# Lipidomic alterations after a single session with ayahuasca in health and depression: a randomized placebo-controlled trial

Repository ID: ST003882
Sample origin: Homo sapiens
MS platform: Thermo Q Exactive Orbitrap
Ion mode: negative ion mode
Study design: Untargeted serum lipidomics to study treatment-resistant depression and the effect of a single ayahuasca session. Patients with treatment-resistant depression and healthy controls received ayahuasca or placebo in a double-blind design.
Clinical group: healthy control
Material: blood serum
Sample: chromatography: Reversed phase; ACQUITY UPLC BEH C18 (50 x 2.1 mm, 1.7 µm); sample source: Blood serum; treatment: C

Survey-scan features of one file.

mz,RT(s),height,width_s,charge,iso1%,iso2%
217.035,4,6.2e4,8,-,-,-
377.004,5,7.1e4,7,-,-,-
442.265,5,7.1e4,9,-,-,-
475.254,5,5.9e4,6,-,-,-
563.110,6,1.1e5,10,-,-,-
210.921,6,9.6e4,11,-,-,-
231.124,6,6.2e4,6,-,-,-
240.059,6,8.7e4,11,-,-,-
317.124,6,7.5e4,5,-,-,-
454.981,6,6.7e4,7,-,-,-
471.118,7,9.8e4,12,-,-,-
247.046,7,7.5e4,5,-,-,-
115.004,7,6.4e4,5,-,-,-
426.879,8,3.2e5,7,1,25,-
465.431,8,8.9e4,4,-,-,-
303.145,8,7.9e4,8,-,-,-
591.142,8,7.2e4,6,-,-,-
235.046,8,6.8e4,10,-,-,-
579.535,8,6.6e4,3,-,-,-
252.915,9,3.7e5,6,-,-,-
272.922,9,8.2e4,8,-,-,-
340.930,9,2.2e5,6,-,-,-
216.909,9,2.0e5,7,-,-,-
350.899,9,1.3e5,4,-,-,-
418.908,9,1.2e5,4,-,-,-
261.062,9,7.9e4,12,-,-,-
271.925,9,6.8e4,5,-,-,-
339.327,10,9.7e4,9,-,-,-
262.953,10,8.6e4,6,-,-,-
412.841,11,1.1e5,10,-,-,-
225.796,11,6.7e4,34,-,-,-
205.035,11,6.4e4,9,-,-,-
125.900,12,1.8e5,6,-,-,-
212.835,12,1.2e5,23,-,-,-
221.801,12,9.1e4,30,-,-,-
334.864,12,7.2e4,14,-,-,-
214.833,13,1.3e5,15,3,54,-
312.731,13,7.2e4,6,-,-,-
208.925,14,1.6e5,15,-,-,-
289.129,14,7.5e4,9,-,-,-
